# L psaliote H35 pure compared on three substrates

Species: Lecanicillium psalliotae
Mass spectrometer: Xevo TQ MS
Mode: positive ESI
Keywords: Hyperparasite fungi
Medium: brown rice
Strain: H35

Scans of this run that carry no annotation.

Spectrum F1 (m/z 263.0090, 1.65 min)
main peaks (15-100%): 139.0389, 151.0345, 166.0046, 180.0430, 180.9950, 190.0570, 201.1241, 207.0229, 207.0355, 207.0612, 217.0517, 219.1104, 221.9883, 226.0373, 234.0718, 235.0582, 236.0667, 245.0458.

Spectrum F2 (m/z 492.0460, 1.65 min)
main peaks (15-100%): 284.0120, 300.9532, 303.0347, 307.0156, 317.0031, 338.9585, 345.9771, 348.9709, 361.1209, 374.9773, 387.0132, 404.0139, 404.8845, 446.0605, 455.0487, 459.0957, 474.0703, 477.0678.

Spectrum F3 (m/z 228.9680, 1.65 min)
main peaks (15-100%): 97.9663, 124.0737, 130.9785, 140.9962, 151.0587, 152.0718, 156.9973, 167.0179, 168.0405, 169.0168, 184.0977, 185.0302, 187.0123, 188.9839, 191.0307, 197.0126, 201.0552, 212.0911.

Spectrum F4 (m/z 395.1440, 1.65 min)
main peaks (15-100%): 183.0095, 226.9978, 262.1318, 263.1378, 311.0934, 355.0439, 361.0160, 377.1622, 377.3107. other peaks (0-15%): 180.9893, 253.0546, 262.0055, 266.1178, 297.0475, 337.0647, 339.0731, 379.0244, 380.1199.

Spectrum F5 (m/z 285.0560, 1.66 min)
main peaks (15-100%): 98.9781, 122.9882, 136.0613, 137.0644, 138.0051, 138.0640, 183.0133, 200.9821, 201.0137, 203.9825, 242.0940, 247.0140, 266.1052, 267.1053, 268.1168, 268.1331, 268.9751, 269.1171.

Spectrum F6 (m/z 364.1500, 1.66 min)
main peaks (15-100%): 115.9788, 128.9841, 138.0637, 166.0553, 178.0029, 253.0749, 253.0886, 279.0800, 279.1016, 282.0055, 291.9742, 303.0108, 305.0184, 320.1030, 323.0233, 324.0872, 326.9763, 327.0485.

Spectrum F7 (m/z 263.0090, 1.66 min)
main peaks (15-100%): 151.0399, 159.1317, 168.0229, 178.9762, 179.0346, 180.9677, 182.9732, 194.0876, 207.0290, 207.0655, 217.0474, 221.0483, 221.9822, 234.0743, 235.0602, 236.0623, 245.0444, 246.0500.

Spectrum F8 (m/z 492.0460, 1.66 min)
main peaks (15-100%): 215.2493, 317.9806, 345.9736, 346.9795, 347.9934, 360.8730, 416.0252, 429.0732, 445.0907, 447.1004, 456.0594, 457.0503, 459.0941, 473.0809, 474.0623, 475.0659, 475.0846, 477.0798.

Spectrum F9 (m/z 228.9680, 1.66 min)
main peaks (15-100%): 95.0442, 141.9844, 145.9318, 148.9061, 151.0070, 152.0694, 156.9985, 175.0105, 184.0977, 185.0500, 190.9907, 191.0232, 205.0505, 209.0163, 211.0234, 211.0696, 213.0415, 215.0322.

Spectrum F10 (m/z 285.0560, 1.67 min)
main peaks (15-100%): 136.0641, 137.0590, 137.0687, 139.9806, 170.9975, 181.0303, 199.9826, 200.0088, 202.0158, 243.0166, 246.0047, 266.1017, 267.1061, 268.1111, 268.1268, 268.9776, 268.9931, 269.9832.

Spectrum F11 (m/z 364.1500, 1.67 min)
main peaks (15-100%): 152.9979, 166.0557, 213.0208, 220.0685, 232.9708, 252.9003, 256.0331, 266.0098, 267.0303, 279.0109, 282.9812, 293.0154, 322.0143, 323.0392, 325.0120, 325.0462, 326.8995, 326.9647.

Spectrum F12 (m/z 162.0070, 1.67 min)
main peaks (15-100%): 135.0676, 144.0453. other peaks (0-15%): 69.0406, 75.0256, 116.0468, 119.0437, 133.0616, 137.0672, 145.0490, 146.0243.

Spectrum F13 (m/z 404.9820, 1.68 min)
main peaks (15-100%): 147.0356, 184.0089, 217.9979, 245.0062, 252.9703, 267.9634, 282.9875, 289.0186, 290.1005, 291.1122, 301.0302, 307.1252, 316.9261, 321.0183, 321.9790, 345.0210, 349.0122, 389.2832.

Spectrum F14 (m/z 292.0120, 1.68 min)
main peaks (15-100%): 207.0282, 236.0690, 245.0437, 247.0599, 252.9906, 263.0577, 264.0630, 275.0546, 276.0593. other peaks (0-15%): 139.0400, 151.0391, 152.0477, 180.0466, 189.0520, 193.0398, 201.0516, 208.9537, 235.0588.

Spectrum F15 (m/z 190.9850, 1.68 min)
main peaks (15-100%): 109.9773, 120.0416, 124.0160, 135.0439, 135.0526, 138.0682, 145.0163, 149.0240, 150.0701, 150.9711, 164.0724, 172.0423, 176.0749, 177.0543. other peaks (0-15%): 79.0572, 110.0690, 149.9714, 163.0774.

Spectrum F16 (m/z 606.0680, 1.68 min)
main peaks (15-100%): 345.9758, 454.0077, 455.0169, 471.0126, 472.0220, 473.0324, 550.0190. other peaks (0-15%): 252.9885, 316.9730, 346.9846, 427.0114, 443.0158, 453.0104, 456.0178, 473.0124, 489.0092, 543.9819, 565.9934.

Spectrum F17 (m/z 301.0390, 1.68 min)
main peaks (15-100%): 102.0927, 162.0509, 212.9879, 217.9844, 218.9747, 220.0043, 221.9575, 258.9921, 259.0182, 261.9765, 261.9968, 262.9820, 263.0031, 263.9909, 270.9717, 282.0861, 285.1010, 286.0975.

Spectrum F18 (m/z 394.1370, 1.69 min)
main peaks (15-100%): 262.1301. other peaks (0-15%): 83.0506, 136.0617, 197.9835, 201.1186, 237.0291, 263.1303, 264.1160, 266.1102, 278.0938, 278.1119, 297.0148, 311.1652, 314.9917, 315.0033, 377.1714, 378.1796, 379.1694.

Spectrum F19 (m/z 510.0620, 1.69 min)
main peaks (15-100%): 136.0583, 316.9771, 344.9762, 345.9812, 346.9860, 362.9806, 387.7767, 404.0183, 447.0993, 450.9384, 454.0109, 457.0556, 467.0142, 471.0245, 473.0503, 474.0599, 475.0676, 492.0786.

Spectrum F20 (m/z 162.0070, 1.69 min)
main peaks (15-100%): 144.0451, 145.0468. other peaks (0-15%): 105.0740, 116.0497, 119.0357, 135.0683, 136.0674, 146.0527.

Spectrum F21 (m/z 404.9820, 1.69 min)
main peaks (15-100%): 74.0258, 141.0721, 208.0771, 217.9871, 236.0054, 272.0751, 278.9866, 317.0291, 319.0285, 321.0212, 324.0889, 345.0210, 347.0176, 360.0453, 363.0200, 363.0506, 365.0252, 367.0492.

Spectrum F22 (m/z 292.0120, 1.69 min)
main peaks (15-100%): 136.0377, 139.0399, 152.0471, 180.0405, 191.0328, 207.0316, 209.9823, 217.0483, 235.0627, 245.0452, 252.9908, 263.0572, 264.0623, 275.0554. other peaks (0-15%): 151.0402, 207.0654, 250.9888, 276.0573.

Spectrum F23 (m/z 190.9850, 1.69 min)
main peaks (15-100%): 134.0238, 135.0448, 138.0650, 148.0443, 174.0552. other peaks (0-15%): 109.0630, 110.0696, 122.0629, 123.0696, 150.0639, 152.9615, 153.0126, 160.0435, 160.0540, 172.0429, 172.0737, 176.0358, 177.0581.

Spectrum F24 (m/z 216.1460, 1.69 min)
main peaks (15-100%): 76.0744, 116.1068, 141.0114, 191.0755, 201.0457, 201.0683. other peaks (0-15%): 120.0325, 142.0208, 142.9974, 146.0628, 147.0801, 150.0619, 174.0258, 176.0171, 177.0193, 177.9690, 183.9357, 200.0365.

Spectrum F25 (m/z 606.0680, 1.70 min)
main peaks (15-100%): 345.9766, 454.0123, 455.0144, 456.0170, 471.0183, 472.0240, 473.0247. other peaks (0-15%): 244.9597, 252.9951, 306.9844, 344.9665, 346.9820, 426.0084, 443.0280, 444.0246, 470.9921, 474.0360, 490.0277.

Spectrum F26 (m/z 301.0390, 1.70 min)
main peaks (15-100%): 102.0915, 123.1151, 167.0221, 174.8791, 180.9648, 184.0490, 202.1073, 214.9893, 217.0004, 217.9853, 220.0079, 221.9617, 221.9856, 261.9723, 261.9945, 263.9740, 263.9973, 283.0495.

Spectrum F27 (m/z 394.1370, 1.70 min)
main peaks (15-100%): 83.0465, 156.1009, 201.0257, 262.1304, 265.0619, 311.1633, 348.0211, 377.1746. other peaks (0-15%): 151.1488, 164.9988, 220.1188, 246.0168, 279.1125, 293.1146, 325.0350, 353.1858, 355.0396, 378.1730.

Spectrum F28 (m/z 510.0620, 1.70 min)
main peaks (15-100%): 140.9970, 184.0719, 219.0023, 303.9679, 317.9919, 330.9653, 345.9795, 348.9824, 359.1097, 405.0111, 445.0611, 457.0566, 471.0226, 473.0557, 474.0570, 475.0760, 491.0657, 492.0794.

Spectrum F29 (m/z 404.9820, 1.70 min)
main peaks (15-100%): 215.9809, 235.0920, 235.9935, 278.9899, 290.1058, 297.0057, 307.1264, 317.0284, 317.7937, 321.0211, 336.9673, 344.0661, 345.0163, 349.0153, 349.2045, 362.9885, 363.0411, 374.0682.

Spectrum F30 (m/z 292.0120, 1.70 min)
main peaks (15-100%): 191.0375, 207.0298, 218.0563, 219.0657, 235.0599, 236.0672, 245.0450, 246.0524, 247.0624, 252.9917, 263.0565, 264.0630, 265.0657, 274.0446, 275.0554. other peaks (0-15%): 139.0393, 151.0377, 217.0473.

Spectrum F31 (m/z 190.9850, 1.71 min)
main peaks (15-100%): 95.9688, 110.9539, 111.9380, 134.0391, 134.9906, 135.0434, 137.9638, 138.0652, 148.0392, 149.9777, 150.0738, 152.0063, 152.0433, 154.0568, 162.0287, 167.0402, 174.0594, 176.0368.

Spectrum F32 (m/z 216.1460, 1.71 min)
main peaks (15-100%): 76.0753, 116.1070, 141.0079, 201.0465. other peaks (0-15%): 117.1124, 123.1157, 151.0372, 159.0216, 173.0712, 174.0532, 189.0472, 189.0591, 189.0684, 191.0326, 197.0635, 199.0433, 200.0836, 201.0787.

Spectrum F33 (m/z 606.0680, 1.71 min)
main peaks (15-100%): 345.9771, 443.0175, 454.0067, 455.0161, 456.0202, 471.0119, 472.0193, 473.0137, 473.0358, 568.0124. other peaks (0-15%): 252.9854, 266.0115, 346.9713, 363.9853, 444.0186, 453.0051, 506.0162, 550.0197.

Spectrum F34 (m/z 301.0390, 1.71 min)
main peaks (15-100%): 102.0912, 123.1178, 189.9949, 190.8693, 217.9907, 218.9914, 219.9710, 220.0070, 221.9663, 221.9961, 236.1086, 259.0208, 261.0097, 261.9824, 262.9876, 263.9879, 268.9919, 285.0908.

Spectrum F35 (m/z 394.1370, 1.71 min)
main peaks (15-100%): 127.0757, 183.0067, 201.0228, 222.0970, 239.1412, 262.1267, 263.1330, 266.9800, 278.0987, 311.1641, 321.0211, 323.0810, 352.1429, 355.0820, 377.1664, 377.3154, 379.0266, 380.1007.

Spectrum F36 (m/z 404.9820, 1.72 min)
main peaks (15-100%): 236.9716, 246.0134, 254.9892, 276.1003, 290.0953, 290.1209, 303.9997, 307.1201, 308.1406, 320.0209, 324.8843, 332.0214, 345.0123, 348.9730, 358.0712, 364.9780, 389.0804, 390.0588.

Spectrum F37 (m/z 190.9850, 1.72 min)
main peaks (15-100%): 135.0473, 138.0658, 148.0371, 149.0254, 152.0869, 153.0142, 153.1087, 153.9750, 162.0583, 172.0390. other peaks (0-15%): 58.0644, 109.9619, 150.0587, 152.0446, 153.1321, 163.0385, 173.0604, 176.0949.

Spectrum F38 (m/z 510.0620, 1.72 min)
main peaks (15-100%): 184.0670, 266.0132, 289.0309, 344.9690, 345.9734, 379.1665, 385.9867, 415.0315, 416.0202, 427.9856, 445.0362, 454.0013, 457.0618, 471.0109, 473.0499, 474.0562, 475.0719, 491.0754.

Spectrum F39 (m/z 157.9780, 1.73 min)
main peaks (15-100%): 144.0451. other peaks (0-15%): 89.0404, 112.0208, 113.0307, 116.0453, 116.0517, 119.0302, 119.0393, 130.0675, 133.0520, 135.0662.

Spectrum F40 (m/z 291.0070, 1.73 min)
main peaks (15-100%): 136.0615, 151.0396, 207.0279, 217.0519, 219.0627, 235.0602, 245.0450, 249.9818, 250.9935, 252.9902, 262.0707, 263.0540, 264.0626, 274.0609, 275.0528. other peaks (0-15%): 180.0404, 208.0344, 226.1020.

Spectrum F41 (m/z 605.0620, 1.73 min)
main peaks (15-100%): 345.9785, 454.0095, 455.0156, 470.0059, 471.0114, 472.0193, 473.0226, 488.0102. other peaks (0-15%): 252.9924, 344.9756, 361.9681, 415.0144, 443.0241, 444.0200, 452.0074, 452.9995, 456.0150, 489.0193.

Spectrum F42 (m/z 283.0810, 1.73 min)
main peaks (15-100%): 150.0775, 266.1036, 267.1054. other peaks (0-15%): 136.0616, 136.9666, 137.0685, 162.0507, 180.9599, 181.9814, 196.9911, 201.8635, 221.0657, 222.0738, 223.0040, 225.9666, 266.9987, 268.1102, 268.9755.

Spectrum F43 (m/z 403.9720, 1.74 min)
main peaks (15-100%): 121.1016, 216.9834, 234.9947, 261.9764, 275.9995, 278.0311, 290.1012, 307.1271, 319.0002, 330.0449, 330.0648, 343.0437, 346.0410, 358.0619, 359.0616, 363.0435, 364.1782, 368.0811.

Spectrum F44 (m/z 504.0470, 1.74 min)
main peaks (15-100%): 342.0169, 343.0251, 344.0297, 388.0224, 389.0240. other peaks (0-15%): 216.9881, 217.9879, 252.9875, 260.9752, 261.9780, 299.0065, 300.0204, 345.0310, 346.0412, 360.0229, 387.0188, 390.0196, 390.0339.

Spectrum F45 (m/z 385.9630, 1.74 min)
main peaks (15-100%): 238.9942, 260.8965, 299.0212, 321.0305, 332.0214, 340.0204, 342.0160, 343.0216, 344.0320, 345.0126, 345.0417, 348.0123. other peaks (0-15%): 217.9892, 257.0393, 283.0910, 320.0127, 330.0226, 347.9891.

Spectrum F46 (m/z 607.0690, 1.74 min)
main peaks (15-100%): 345.9753, 454.0085, 455.0141, 456.0197, 472.0190, 473.0228, 568.0102. other peaks (0-15%): 300.0212, 328.9838, 363.9817, 444.0212, 471.0378, 474.0257, 507.0254, 550.0022, 568.0305, 569.0144, 590.0618.

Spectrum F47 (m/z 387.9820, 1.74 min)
main peaks (15-100%): 189.9948, 216.9947, 217.9905, 218.9978, 261.9789, 276.0313, 288.0301, 289.0336, 289.1163, 291.1280, 320.0182, 332.0201, 342.0208, 344.0280, 345.9705, 346.0240, 348.9994, 372.0534.

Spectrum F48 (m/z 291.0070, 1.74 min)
main peaks (15-100%): 136.0621, 139.0375, 151.0377, 191.0333, 207.0271, 217.0474, 235.0623, 245.0452, 246.0498, 247.0556, 249.9801, 252.9786, 252.9917, 253.0059, 262.0651, 263.0576, 264.0626, 275.0583.

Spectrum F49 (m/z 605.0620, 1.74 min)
main peaks (15-100%): 345.9729, 443.0082, 454.0093, 455.0117, 470.0023, 471.0118, 472.0173, 473.0213, 488.0015. other peaks (0-15%): 252.9913, 345.9866, 361.9695, 444.0224, 452.9975, 456.0151, 470.0268, 488.0205, 489.0143.

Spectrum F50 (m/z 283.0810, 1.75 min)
main peaks (15-100%): 150.0786, 266.1019, 267.1030. other peaks (0-15%): 136.0624, 137.0643, 151.0780, 162.0542, 172.8617, 172.9906, 181.9782, 185.0188, 196.0622, 213.8791, 222.0775, 238.1024, 244.9727, 268.1119, 268.9826.

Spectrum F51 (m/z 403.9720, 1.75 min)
main peaks (15-100%): 202.0320, 216.0444, 276.0006, 278.0238, 290.1218, 307.1305, 314.0751, 316.9748, 328.0451, 343.0326, 358.0638, 362.0128, 363.0423, 364.0148, 364.1713, 364.9879, 366.0455, 387.0257.

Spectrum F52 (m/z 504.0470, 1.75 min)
main peaks (15-100%): 342.0161, 343.0246, 344.0278, 388.0209, 389.0204. other peaks (0-15%): 217.9912, 218.9857, 235.9853, 261.9812, 299.0152, 345.0354, 387.0265, 389.0439, 390.0241, 457.0529, 461.0680, 462.0610, 486.1489.

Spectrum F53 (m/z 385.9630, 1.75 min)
main peaks (15-100%): 156.9898, 186.9758, 215.9964, 217.9921, 236.0041, 272.0929, 288.0309, 295.0670, 299.0100, 301.0080, 306.9526, 317.0326, 342.0161, 343.0139, 344.0363, 345.0137, 348.0141, 370.0718.

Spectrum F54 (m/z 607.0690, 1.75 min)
main peaks (15-100%): 345.9772, 454.0094, 472.0216, 507.0179, 540.0159, 567.9927, 568.0227, 569.0101, 569.0404. other peaks (0-15%): 284.0207, 445.0345, 447.0086, 455.0089, 473.0289, 506.0107, 506.0359, 550.0125, 551.0228.

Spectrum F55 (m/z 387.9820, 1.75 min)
main peaks (15-100%): 189.9903, 215.9764, 217.9924, 218.9935, 235.9991, 246.0076, 260.0412, 261.9835, 288.0363, 320.0264, 321.0179, 332.0217, 333.0226, 344.0193, 349.0220. other peaks (0-15%): 216.9810, 286.0181, 349.9814.

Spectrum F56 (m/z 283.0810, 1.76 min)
main peaks (15-100%): 150.0780, 266.1033. other peaks (0-15%): 112.0789, 136.0593, 222.0776, 264.0929, 265.0896, 267.1055, 268.1042, 268.9837.

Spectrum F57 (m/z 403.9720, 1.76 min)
main peaks (15-100%): 216.9855, 234.0413, 248.9990, 289.0164, 290.0979, 290.1258, 301.9897, 303.9922, 307.1235, 316.9821, 330.0248, 342.0219, 345.0066, 358.0692, 362.0134, 364.1728, 386.0449, 389.1629.

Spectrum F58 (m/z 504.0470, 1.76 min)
main peaks (15-100%): 266.0038, 288.0278, 299.0148, 300.0153, 338.0405, 342.0150, 344.0262, 344.0428, 345.0263, 346.0068, 367.0341, 388.0219, 389.0272, 428.0219, 446.0424, 446.0813, 464.0360, 488.0712.

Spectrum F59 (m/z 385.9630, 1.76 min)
main peaks (15-100%): 142.9772, 153.9991, 235.0299, 240.0184, 252.0838, 276.9816, 278.0061, 288.0344, 289.1122, 299.0120, 300.0168, 304.0068, 304.9798, 308.1153, 332.0232, 344.9825, 346.9734, 359.0837.

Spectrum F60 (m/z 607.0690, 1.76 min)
main peaks (15-100%): 284.0230, 478.0299, 494.0247, 506.0194, 507.0291, 540.0207, 550.0115, 551.0206, 568.0181. other peaks (0-15%): 266.0140, 300.0160, 337.0074, 403.0299, 490.0045, 512.0325, 522.0120, 552.0265, 569.0278.

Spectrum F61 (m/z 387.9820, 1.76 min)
main peaks (15-100%): 189.9888, 217.9887, 261.9748, 261.9921, 276.0286, 288.0283, 320.0251, 332.0109, 332.0261, 333.0183. other peaks (0-15%): 218.9828, 275.9922, 279.9869, 291.1270, 331.0154, 347.0032, 348.0306, 349.0139.

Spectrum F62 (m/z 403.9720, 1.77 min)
main peaks (15-100%): 246.0070, 275.0027, 290.0966, 300.0143, 301.0193, 307.1265, 317.0022, 320.9962, 348.9572, 363.0373, 364.1752, 371.0833. other peaks (0-15%): 275.1140, 297.0579, 306.9560, 306.9998, 355.0775, 359.0731.

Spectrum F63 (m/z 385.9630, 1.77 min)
main peaks (15-100%): 189.0018, 215.9943, 217.9870, 258.0161, 261.9811, 272.0899, 273.0279, 276.0277, 285.9175, 289.0027, 299.0135, 330.0183, 344.0242, 345.9714, 346.0061, 346.0581, 346.1656, 347.0265.

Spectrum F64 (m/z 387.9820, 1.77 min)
main peaks (15-100%): 160.0721, 217.9906, 246.0073, 261.9754, 275.9965, 276.0343, 288.0347, 332.0219, 346.0717. other peaks (0-15%): 135.0503, 242.0840, 260.0049, 289.0358, 289.1162, 314.0063, 320.0218, 342.9796, 345.0674.

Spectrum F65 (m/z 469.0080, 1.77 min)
main peaks (15-100%): 379.0371, 380.0416, 381.0523, 382.0567, 423.0278, 424.0319, 425.0440, 451.0246. other peaks (0-15%): 353.0545, 377.0121, 377.0303, 378.0336, 385.9936, 397.0510, 398.0490, 399.0551, 407.0444, 426.0491.

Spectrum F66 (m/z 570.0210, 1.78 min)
main peaks (15-100%): 234.0066, 364.0588, 366.0508, 407.0423, 441.0620, 456.0745, 479.0305, 491.0258, 492.0350, 507.0271, 508.0295, 509.0388, 510.0438, 551.0060, 553.0210. other peaks (0-15%): 162.0582, 364.0247, 457.0836.

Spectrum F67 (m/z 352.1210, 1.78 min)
main peaks (15-100%): 85.0650, 180.0887, 220.1199, 221.1208. other peaks (0-15%): 136.0627, 162.0543, 188.0924, 205.0891, 206.0845, 219.9913, 313.0202, 334.0980, 334.1438.

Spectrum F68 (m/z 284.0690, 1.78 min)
main peaks (15-100%): 266.1011, 267.1075. other peaks (0-15%): 201.9915, 202.9741, 222.0806, 240.0871, 243.9937, 246.0002, 246.0156, 268.1127, 268.9753, 284.0666.

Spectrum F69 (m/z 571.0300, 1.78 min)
main peaks (15-100%): 234.0077, 366.0509, 441.0568, 456.0702, 491.0325, 507.0303, 508.0273, 509.0383, 510.0453, 553.0261. other peaks (0-15%): 265.9740, 294.0214, 355.0090, 367.0546, 431.1796, 456.0872, 527.0428, 535.0201.

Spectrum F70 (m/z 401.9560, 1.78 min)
main peaks (15-100%): 206.9779, 217.9909, 232.9697, 246.0015, 260.0273, 275.9894, 277.0002, 277.0698, 302.0063, 303.0562, 316.9664, 318.9538, 340.0249, 359.0362, 360.0177, 360.0374, 361.0354, 364.0140.

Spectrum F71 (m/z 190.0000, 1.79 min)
main peaks (15-100%): 108.0780, 109.9702, 116.0488, 120.0435, 128.0501, 148.0397, 148.0490, 149.9787, 161.0618, 162.0564, 172.0350, 172.0449. other peaks (0-15%): 130.0238, 137.9654, 140.0171, 152.0095, 174.0614, 178.0491.

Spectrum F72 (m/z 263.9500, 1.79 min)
main peaks (15-100%): 180.9834, 182.9752, 191.0710, 192.0528, 204.0314, 206.0298, 207.0303, 217.0489, 224.0494, 225.0347, 235.0554, 235.0724, 236.0595, 245.0360, 245.0485, 246.0153, 249.0361, 250.0301.

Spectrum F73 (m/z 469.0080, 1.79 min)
main peaks (15-100%): 377.0219, 379.0366, 380.0424, 381.0520, 382.0570, 423.0290, 424.0279, 425.0390, 451.0245. other peaks (0-15%): 217.9962, 351.0471, 353.0564, 378.0237, 397.0416, 397.0574, 399.0557, 425.0593, 452.0164.

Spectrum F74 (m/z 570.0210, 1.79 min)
main peaks (15-100%): 232.0092, 233.9971, 234.0100, 252.0100, 294.0315, 366.0476, 441.0606, 456.0802, 491.0292, 507.0310, 509.0496. other peaks (0-15%): 180.0862, 345.9794, 463.0323, 479.0255, 490.0255, 525.0434, 551.0254.
